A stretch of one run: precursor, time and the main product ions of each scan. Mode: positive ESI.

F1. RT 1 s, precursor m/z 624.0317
                 mz  relative abundance
=======================================
           393.9721                  29
           413.9767                  27
           415.9718                  21
           475.9921                  25
           477.9876                  46
           540.0054                 112
           558.0150                  39
           622.0292                 999
           624.0314                  23

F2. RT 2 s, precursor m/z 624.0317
                 mz  relative abundance
=======================================
           393.9717                  31
           413.9757                  26
           455.9883                  25
           475.9925                  25
           477.9885                  47
           540.0051                 128
           558.0159                  46
           622.0284                 999
           624.0339                  20

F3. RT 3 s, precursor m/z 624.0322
                 mz  relative abundance
=======================================
           393.9706                  26
           455.9860                  28
           475.9924                  24
           477.9888                  45
           540.0047                 115
           558.0140                  40
           622.0284                 999

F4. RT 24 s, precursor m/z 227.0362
                 mz  relative abundance
=======================================
            84.9557                 160
            94.0645                 158
           103.9489                 122
           117.9702                 216
           119.0960                 111
           120.8953                 116
           121.0681                 138
           134.0797                 152
           136.0673                 130
           140.0721                 133
           144.9843                 180
           146.9804                 130
           162.9924                 885
           163.9938                 122
           164.9882                 659
           172.9886                 999
           173.9892                 116
           174.8085                 116
           174.9861                 670
           175.0208                 136
           176.0173                 130
           186.1310                 152
           188.1221                 113
           190.1211                 169
           192.0976                 130
           197.0990                 155
           225.1176                 111
           227.0323                 125

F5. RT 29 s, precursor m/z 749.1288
                 mz  relative abundance
=======================================
            83.0654                 112
            99.0863                 131
           128.1064                 999
           129.1069                 103
           130.1236                 115
           130.1539                 194
           131.1188                 112
           132.0335                 110
           132.9101                  93
           137.0803                  84
           258.9531                 100
           273.8785                  91
           278.8735                  96
           281.9536                 134
           290.1359                 108
           463.7531                 124
           486.2572                  86
           498.7456                 124
           512.0535                  84
           540.0312                 108
           546.8175                  88
           580.5027                 148
           622.0319                 583
           622.1935                  93
           623.0228                 165
           648.9370                  91
           674.3672                  93
           700.9338                  93

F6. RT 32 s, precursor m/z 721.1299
                 mz  relative abundance
=======================================
            56.9954                  36
           100.1110                 366
           101.1178                  32
           102.1161                  55
           157.0864                  43
           161.0179                  35
           174.0809                  35
           175.0346                  39
           347.2418                  42
           374.0449                  35
           393.9629                  32
           395.9824                  35
           442.8199                  43
           466.9151                  35
           476.8586                  38
           479.9728                  32
           490.1594                  43
           517.7395                  35
           518.7852                  33
           521.9695                  37
           540.0119                  58
           546.0884                  39
           558.0209                  35
           570.7234                  35
           600.1716                  46
           622.0259                 999
           623.0297                 308
           624.0341                  35

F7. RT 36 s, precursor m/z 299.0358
                 mz  relative abundance
=======================================
           108.9215                  51
           130.1371                  55
           147.0912                  70
           153.0888                  66
           160.1082                  59
           182.0998                  55
           182.9810                  52
           193.1048                  59
           197.1133                  54
           198.2171                  58
           198.8388                  56
           198.9457                  52
           198.9941                 999
           200.9919                 297
           201.9904                 119
           202.0881                  66
           208.8432                  64
           208.9237                  62
           208.9882                 825
           209.9954                 122
           210.9890                 376
           211.7673                  52
           211.9848                  63
           217.1516                  54
           237.1577                  59
           269.1115                  86
           273.1552                  54
           279.1461                  92

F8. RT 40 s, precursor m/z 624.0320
                 mz  relative abundance
=======================================
           393.9703                  23
           455.9865                  23
           475.9920                  25
           477.9885                  38
           540.0056                 110
           558.0148                  38
           622.0286                 999
           624.0306                  28

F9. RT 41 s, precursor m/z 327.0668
                 mz  relative abundance
=======================================
           114.1017                  38
           131.0654                  51
           132.0702                  42
           133.0684                  38
           136.0744                  57
           141.1024                  62
           152.1037                  52
           160.0529                  58
           160.0982                  51
           195.0051                  55
           197.0067                  54
           201.0887                  43
           213.0104                 999
           214.0146                  45
           214.0492                  60
           215.0071                 261
           215.0469                  37
           215.2540                  47
           221.8801                  43
           223.0059                 623
           224.0076                  83
           225.0042                 205
           247.8810                  39
           248.0219                  61
           281.1064                  43
           309.1934                  46
           310.0262                  61
           327.0661                  40

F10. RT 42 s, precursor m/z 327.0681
                 mz  relative abundance
=======================================
           132.0633                 111
           133.1051                  77
           161.0986                  71
           194.9911                 111
           195.0189                  85
           196.0060                  88
           196.9872                 102
           199.9707                  85
           201.0971                  75
           204.0830                  48
           209.9596                 100
           213.0100                 999
           213.0975                  71
           213.2717                  63
           214.0121                 269
           215.0074                 323
           216.0076                  86
           217.9170                  52
           223.0047                 471
           224.0060                 123
           224.0453                  60
           225.0051                 254
           226.0164                  54
           327.0654                 246

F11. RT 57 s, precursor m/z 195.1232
                 mz  relative abundance
=======================================
            87.9938                  26
            93.8871                  37
           103.8901                  24
           104.0490                 193
           105.9248                  32
           109.0752                  30
           119.0684                  41
           121.0440                  34
           121.0596                  34
           122.0833                  42
           122.1008                  34
           130.9846                  40
           131.0611                 999
           132.0644                 142
           132.0908                  58
           132.9159                  21
           134.0958                  30
           135.0873                  34
           136.1090                  33
           137.1037                  29
           148.0816                  39
           150.1091                  38
           151.1293                  38
           160.0982                  30
           160.1183                  32
           176.0805                  29
           179.1228                  43
           179.1547                  28

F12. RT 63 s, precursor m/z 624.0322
                 mz  relative abundance
=======================================
           393.9699                  26
           413.9765                  21
           455.9856                  22
           475.9915                  25
           477.9894                  45
           540.0054                 108
           558.0145                  29
           622.0288                 999
           624.0310                  21

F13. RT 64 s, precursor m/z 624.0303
                 mz  relative abundance
=======================================
           331.9556                  21
           393.9701                  37
           415.9725                  22
           455.9880                  36
           475.9928                  33
           477.9884                  63
           540.0046                 117
           558.0145                  42
           622.0287                 999

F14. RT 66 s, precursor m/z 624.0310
                 mz  relative abundance
=======================================
           331.9536                  22
           393.9726                  31
           455.9872                  22
           475.9917                  25
           477.9876                  40
           540.0040                 114
           558.0145                  42
           622.0288                 999
           624.0338                  24

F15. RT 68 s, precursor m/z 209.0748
                 mz  relative abundance
=======================================
            47.9564                  38
            54.0541                  35
            63.0407                  60
            69.0282                  46
            91.0380                  30
           100.9759                  33
           104.0472                 161
           105.0446                  42
           123.0630                  38
           129.0347                  38
           130.8686                  30
           131.0006                  30
           131.0603                 999
           131.0975                  33
           132.0646                 273
           133.0662                  23
           133.1419                  40
           134.0843                  36
           146.0752                  37
           147.0961                  35
           149.1046                  36
           159.1018                  47
           160.0680                  43
           189.0997                  47
           209.0768                  62

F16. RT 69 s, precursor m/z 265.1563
                 mz  relative abundance
=======================================
            61.8871                 131
            83.0347                  97
            97.0972                 131
           119.0623                 108
           121.9690                 115
           122.0986                 105
           131.0584                 118
           132.0698                 379
           133.0724                 497
           134.0728                 123
           137.9760                 179
           143.0674                 115
           145.0221                 151
           145.0771                 479
           152.1013                 100
           163.0124                 102
           171.0908                 133
           173.1150                 131
           184.0974                 197
           185.0716                 138
           185.1041                 120
           192.2106                 133
           197.1184                 169
           199.1237                 692
           200.1198                 110
           217.1354                 210
           229.0791                 102
           229.1319                 999

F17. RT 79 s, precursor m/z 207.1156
                 mz  relative abundance
=======================================
            65.9052                  54
            66.0603                  98
            92.0464                  62
            92.0845                 120
            93.0507                 110
           131.0825                  93
           132.0679                 108
           132.9561                  64
           134.0958                  79
           137.1573                  71
           145.0772                 999
           146.0796                 216
           147.1370                  58
           159.0945                  67
           164.1492                  93
           165.1137                  62
           187.0979                  83
           192.1471                  71

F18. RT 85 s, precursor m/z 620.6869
                 mz  relative abundance
=======================================
           125.9901                  62
           269.9364                  56
           287.9507                  37
           289.9452                  62
           291.9377                  48
           309.9524                  37
           311.9490                  40
           331.9549                 121
           333.9498                  48
           349.9717                  40
           351.9622                  57
           352.9460                  45
           353.9570                  53
           373.9635                  49
           393.9701                 244
           411.9844                  40
           413.9790                 103
           415.9709                 140
           416.9526                  39
           455.9876                 160
           457.9850                  58
           475.9926                 245
           477.9891                 426
           478.9903                  60
           540.0043                 999
           541.0069                 117
           558.0142                 343
           559.0182                  55

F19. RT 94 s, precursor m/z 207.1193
                 mz  relative abundance
=======================================
            91.0303                  83
           103.9509                  77
           104.0491                 204
           117.0647                  98
           122.0854                  72
           130.8708                  72
           131.0596                 999
           132.0652                 179
           145.0771                  77
           147.1080                  72
           149.0706                 102
           151.1096                  66
           184.1070                  83
           189.1434                 104
           207.1154                  76

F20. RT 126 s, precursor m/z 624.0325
                 mz  relative abundance
=======================================
           393.9711                  25
           455.9835                  23
           475.9916                  24
           477.9890                  48
           540.0036                 113
           558.0151                  43
           622.0286                 999

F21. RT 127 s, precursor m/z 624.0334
                 mz  relative abundance
=======================================
           393.9707                  26
           415.9731                  21
           455.9859                  28
           475.9915                  28
           477.9892                  47
           540.0040                 106
           558.0153                  32
           622.0285                 999
           624.0305                  21

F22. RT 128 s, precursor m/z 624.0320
                 mz  relative abundance
=======================================
           393.9724                  31
           455.9867                  24
           475.9913                  30
           477.9885                  44
           540.0056                 124
           558.0161                  46
           622.0288                 999
           624.0328                  25

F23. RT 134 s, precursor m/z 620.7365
                 mz  relative abundance
=======================================
           247.9323                  31
           269.9378                  69
           287.9472                  31
           289.9423                  66
           290.9255                  36
           291.9406                  54
           311.9444                  43
           329.9606                  37
           331.9516                  54
           333.9498                  32
           349.9622                  37
           351.9619                  70
           353.9578                  42
           391.9738                  36
           393.9724                 222
           395.9676                  40
           413.9766                 139
           415.9729                 111
           455.9882                 184
           457.9847                  72
           475.9925                 242
           477.9874                 347
           478.9882                  44
           495.9956                  33
           540.0047                 999
           541.0067                 102
           558.0140                 260
           559.0155                  37

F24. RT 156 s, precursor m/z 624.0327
                 mz  relative abundance
=======================================
           393.9698                  24
           415.9719                  21
           455.9857                  26
           475.9926                  29
           477.9878                  44
           540.0057                 113
           558.0132                  37
           622.0285                 999

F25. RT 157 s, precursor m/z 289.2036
                 mz  relative abundance
=======================================
           112.9025                  67
           123.0815                 230
           131.0596                 122
           132.0684                  98
           133.0735                 119
           145.0763                 259
           159.0882                  61
           171.0950                  61
           173.1088                 127
           182.0797                  84
           183.0945                 164
           184.1078                 114
           185.1059                  98
           197.1034                 207
           198.1193                 154
           212.1321                 137
           213.1412                 224
           215.1197                  72
           219.1280                  64
           227.1567                 114
           231.1572                  66
           237.1383                  92
           243.1496                 426
           255.1505                 999
           256.1551                 112
           260.1754                 154
           272.1841                  61
           273.1606                 240

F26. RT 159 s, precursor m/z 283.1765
                 mz  relative abundance
=======================================
            94.8800                 109
           109.1001                 100
           119.0590                 102
           131.0615                 999
           133.0808                 146
           137.1107                 124
           146.0752                  80
           148.1615                 104
           156.8887                  89
           160.0830                  93
           160.1761                  84
           208.0708                 120
           211.0646                  93
           223.0947                  78
           228.1078                 124
           234.1095                 149
           236.0688                 115
           236.0932                  80
           236.1299                 113
           240.1405                  78
           247.1864                 107
           250.1622                  93
           264.1364                  93
           264.1598                 127
           267.1122                 120
           268.0881                  98
           281.1575                  95
           281.1920                 129

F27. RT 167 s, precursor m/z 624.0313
                 mz  relative abundance
=======================================
           393.9697                  39
           413.9760                  20
           415.9713                  21
           455.9865                  24
           475.9922                  31
           477.9874                  53
           540.0057                 122
           558.0165                  47
           622.0286                 999
           624.0336                  22

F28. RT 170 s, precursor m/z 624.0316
                 mz  relative abundance
=======================================
           393.9705                  25
           415.9750                  22
           455.9871                  24
           475.9936                  26
           477.9894                  36
           540.0056                 123
           558.0176                  49
           622.0287                 999

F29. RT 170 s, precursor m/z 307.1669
                 mz  relative abundance
=======================================
           113.0632                 100
           121.0614                  90
           131.0606                 110
           131.8828                  92
           132.0666                 162
           132.0836                 110
           145.0753                 243
           146.0968                  90
           153.0666                  90
           158.0766                 114
           160.1308                  96
           173.1022                 134
           174.1055                 120
           183.0859                  94
           187.1332                  92
           195.0967                  92
           201.0999                  92
           211.1257                 170
           219.1104                 104
           223.0732                 136
           227.1299                  92
           229.1297                 225
           245.0993                  92
           246.2868                 104
           269.1614                 112
           287.2421                 102
           289.1507                 116
           305.1796                 999

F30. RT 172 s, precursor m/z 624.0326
                 mz  relative abundance
=======================================
           393.9716                  33
           413.9766                  25
           415.9707                  21
           455.9875                  31
           475.9951                  31
           477.9884                  43
           540.0057                 120
           558.0154                  43
           622.0294                 999
           624.0291                  21

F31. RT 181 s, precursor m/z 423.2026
                 mz  relative abundance
=======================================
           111.0781                 127
           131.0848                 116
           133.0766                 245
           136.0835                 113
           137.0642                 129
           139.0713                 132
           179.0696                 129
           196.0868                 127
           223.0963                 113
           232.9659                 118
           233.1541                 135
           238.1157                 124
           239.1371                 285
           250.1169                 162
           266.1194                 372
           268.1664                 121
           279.1196                 245
           281.1264                 118
           290.1666                 162
           291.1735                 121
           342.0881                 127
           364.1736                 129
           385.2104                 148
           395.2063                 215
           403.2254                 118
           405.1729                 135
           405.2088                 113
           423.2058                 999

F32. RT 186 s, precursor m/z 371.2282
                 mz  relative abundance
=======================================
            62.0295                  89
            67.0549                  93
           128.1058                 152
           131.0608                 999
           132.0652                 214
           133.0914                 123
           145.0757                 130
           148.0817                  91
           159.1157                 123
           161.0936                  96
           173.1089                 114
           189.0970                  96
           227.1257                  93
           227.1702                 132
           254.9531                  91
           255.1535                 102
           280.1172                  84
           281.1555                 121
           300.1384                 109
           312.1833                 121
           318.2344                  84
           319.1147                 100
           322.2572                 171
           337.1868                 132
           339.1809                  91
           340.1780                 112
           355.1679                  91
           355.2429                 107

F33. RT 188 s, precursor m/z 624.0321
                 mz  relative abundance
=======================================
           393.9711                  27
           455.9898                  28
           475.9922                  24
           477.9886                  42
           540.0049                 122
           558.0178                  22
           622.0286                 999
           624.0331                  25

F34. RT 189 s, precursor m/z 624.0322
                 mz  relative abundance
=======================================
           393.9699                  21
           413.9762                  24
           455.9871                  20
           475.9929                  26
           477.9886                  52
           540.0048                 102
           558.0148                  33
           622.0284                 999

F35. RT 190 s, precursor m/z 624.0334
                 mz  relative abundance
=======================================
           393.9713                  28
           415.9715                  25
           455.9856                  27
           475.9921                  31
           477.9866                  54
           540.0057                 125
           541.0098                  25
           558.0145                  39
           622.0292                 999
           624.0366                  28

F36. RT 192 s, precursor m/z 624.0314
                 mz  relative abundance
=======================================
           393.9703                  31
           413.9756                  23
           415.9749                  21
           455.9874                  21
           475.9901                  31
           477.9902                  44
           540.0046                 119
           558.0157                  36
           622.0283                 999

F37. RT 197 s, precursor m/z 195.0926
                 mz  relative abundance
=======================================
            92.0445                 101
            93.0700                  79
           107.0844                  77
           115.0703                 101
           132.9653                  72
           138.0648                  60
           151.0975                  99
           152.0719                  68
           162.0769                  77
           193.0441                  99
           195.0933                 999

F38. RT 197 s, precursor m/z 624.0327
                 mz  relative abundance
=======================================
           393.9715                  24
           455.9860                  29
           475.9945                  30
           477.9888                  42
           540.0055                 115
           558.0150                  52
           622.0291                 999
           624.0313                  27

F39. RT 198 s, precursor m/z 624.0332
                 mz  relative abundance
=======================================
           393.9696                  24
           415.9740                  22
           455.9893                  24
           475.9922                  22
           477.9892                  45
           540.0062                 108
           558.0175                  34
           622.0289                 999
           624.0324                  24

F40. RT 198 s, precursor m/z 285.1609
                 mz  relative abundance
=======================================
           119.0569                 108
           119.0893                 108
           122.1030                 172
           125.0586                 131
           131.0597                 183
           132.0750                 129
           137.0665                 114
           138.1068                 114
           145.0693                 103
           145.1011                 121
           146.0728                 190
           159.0853                 151
           178.0943                 118
           182.0837                 118
           183.1156                 118
           184.1098                 112
           205.1660                 112
           212.0941                 121
           224.1135                  93
           226.1510                 112
           227.1133                  93
           227.1479                  97
           241.1685                 114
           256.1483                 105
           258.1955                  93
           267.1437                 101
           283.2002                  99
           285.1616                 999

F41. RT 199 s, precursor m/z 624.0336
                 mz  relative abundance
=======================================
           393.9698                  30
           413.9765                  26
           415.9698                  21
           455.9890                  31
           475.9943                  34
           477.9878                  48
           540.0054                 135
           541.0070                  21
           558.0142                  45
           622.0291                 999
           624.0319                  27

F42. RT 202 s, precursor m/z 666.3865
                 mz  relative abundance
=======================================
           111.0410                 187
           127.0725                 122
           133.0813                 291
           137.0595                 117
           155.0679                 148
           169.0903                 117
           177.1165                 122
           177.1376                 153
           195.1246                 117
           198.8897                 132
           217.1077                 122
           239.1587                 114
           262.1310                 122
           283.1773                 140
           287.1453                 158
           312.0850                 127
           321.1427                 127
           327.2039                 138
           343.1445                 114
           346.9950                 125
           388.8173                 145
           478.9321                 138
           532.1222                 117
           591.7637                 150
           605.3416                 174
           622.0211                 999
           623.0411                 241
           649.3525                 197

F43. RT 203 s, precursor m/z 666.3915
                 mz  relative abundance
=======================================
            78.9545                 105
            99.0420                 115
           111.0480                 263
           133.0857                 229
           134.0876                 135
           151.0975                 110
           155.0683                 117
           161.8669                 115
           163.0987                 108
           199.0998                 184
           205.1014                 123
           213.1139                 126
           217.1077                 128
           243.1293                 198
           309.1970                 115
           332.1720                 105
           351.9076                 108
           406.8745                 126
           411.2283                 115
           431.5237                 121
           465.1121                 108
           540.0053                 164
           541.3912                 108
           569.3276                 115
           622.0266                 999
           623.0309                 377
           624.0367                 121
           649.3660                 364

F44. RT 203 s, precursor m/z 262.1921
                 mz  relative abundance
=======================================
            84.9520                  47
            92.0492                  40
            95.0797                  41
            98.9756                  40
           110.0525                  53
           121.0721                  47
           123.0828                  47
           130.1222                 109
           130.1439                  43
           131.0651                  57
           133.0761                 999
           134.0779                  91
           135.0994                  61
           137.1014                  47
           145.0051                  53
           153.1356                  44
           159.1159                  52
           187.0762                  44
           200.1255                  41
           214.1643                  56
           215.1538                 148
           227.1486                  97
           227.1809                  47
           243.1465                 124
           244.1769                  94
           246.1902                  58
           247.1303                  42
           249.0690                  43

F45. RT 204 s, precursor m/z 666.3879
                 mz  relative abundance
=======================================
            53.9357                 105
            95.0498                 116
           111.0476                 194
           117.0519                 109
           128.9579                 112
           133.0887                 323
           137.0549                 134
           155.0698                 210
           177.1123                 192
           197.0794                 103
           201.1254                 105
           222.1439                 107
           243.1186                 232
           287.1494                 187
           305.1613                 105
           327.2255                 103
           331.1726                 183
           381.0925                 109
           407.0470                 107
           413.9767                 105
           494.0058                 105
           539.9937                 123
           558.0302                 129
           589.0821                 109
           597.0578                 100
           622.0291                 999
           623.0338                 170
           649.3597                 149

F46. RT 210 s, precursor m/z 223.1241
                 mz  relative abundance
=======================================
            86.9913                  72
            95.0875                 100
            98.0677                  70
           101.0559                  72
           104.0463                  57
           117.0928                  92
           118.9464                  84
           131.0571                 375
           131.1042                 115
           131.9766                 100
           132.0676                 999
           132.9057                  55
           133.0702                 133
           146.0705                  70
           156.0606                  84
           182.0979                  98
           197.1085                  88
           198.9851                 106
           199.9906                  59
           201.1367                 115
           207.1828                 104
           208.9834                  96
           210.0694                  82
           210.9926                 104
           221.1700                 100
           223.1222                 768

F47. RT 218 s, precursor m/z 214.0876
                 mz  relative abundance
=======================================
           104.0503                  82
           116.0622                  69
           117.9271                  69
           127.0613                  82
           128.0630                  55
           132.0840                  58
           136.0395                  82
           149.9290                  77
           150.9656                  78
           154.0523                  82
           154.0870                  66
           155.0784                  86
           156.0780                  87
           159.0608                 122
           167.0743                  93
           168.0911                 109
           169.0813                  77
           170.0692                 106
           170.0954                 159
           170.1184                  67
           171.1000                  87
           184.0749                  98
           186.0874                 303
           187.0926                  64
           197.1995                  89
           199.0496                  62
           210.8280                  58
           214.0878                 999

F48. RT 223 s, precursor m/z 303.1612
                 mz  relative abundance
=======================================
            51.0528                 107
           119.0571                 107
           132.0682                 112
           133.0801                 348
           145.0768                 249
           146.0787                 129
           147.0845                  90
           171.0931                 651
           172.0966                 150
           173.1132                  94
           175.1084                  99
           176.1124                  99
           185.1088                 719
           186.1108                  92
           187.1199                 103
           195.0886                  94
           198.0942                 107
           201.1002                 101
           223.0876                  94
           227.0942                 103
           239.1496                  97
           266.1668                 105
           283.1475                 114
           283.1792                 133
           287.2208                 166
           301.1281                  99
           301.1798                  95
           303.1622                 999

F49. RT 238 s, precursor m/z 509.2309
                 mz  relative abundance
=======================================
           106.0702                 127
           119.0613                 142
           153.8600                 171
           181.0979                 168
           191.0793                 135
           198.2144                 122
           215.1301                 106
           223.1142                 129
           225.1087                 142
           238.0990                 137
           238.9681                 109
           253.1402                 106
           255.1106                 261
           277.1029                 999
           278.1047                 186
           286.1667                 111
           292.1789                 111
           309.2461                 132
           391.2007                 129
           417.2803                 104
           424.1287                 114
           437.2180                 109
           437.3303                 114
           447.1320                 116
           447.2203                 132
           450.3080                 106
           462.9961                 137
           470.2166                 129

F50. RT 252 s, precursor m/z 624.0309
                 mz  relative abundance
=======================================
           393.9707                  43
           413.9798                  28
           455.9881                  29
           475.9923                  30
           477.9905                  51
           540.0063                 120
           558.0162                  35
           622.0292                 999
           624.0328                  23

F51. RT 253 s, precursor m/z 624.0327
                 mz  relative abundance
=======================================
           393.9706                  38
           413.9766                  21
           415.9723                  26
           455.9846                  33
           475.9951                  39
           477.9864                  52
           540.0045                 123
           558.0175                  50
           622.0289                 999
           624.0293                  25

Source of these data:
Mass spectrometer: impact
Sample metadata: method: injection 20 uL; extract: carbon solid-phase filter; material: sea surface water
Title: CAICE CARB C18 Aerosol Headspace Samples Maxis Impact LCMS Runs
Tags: CAICE
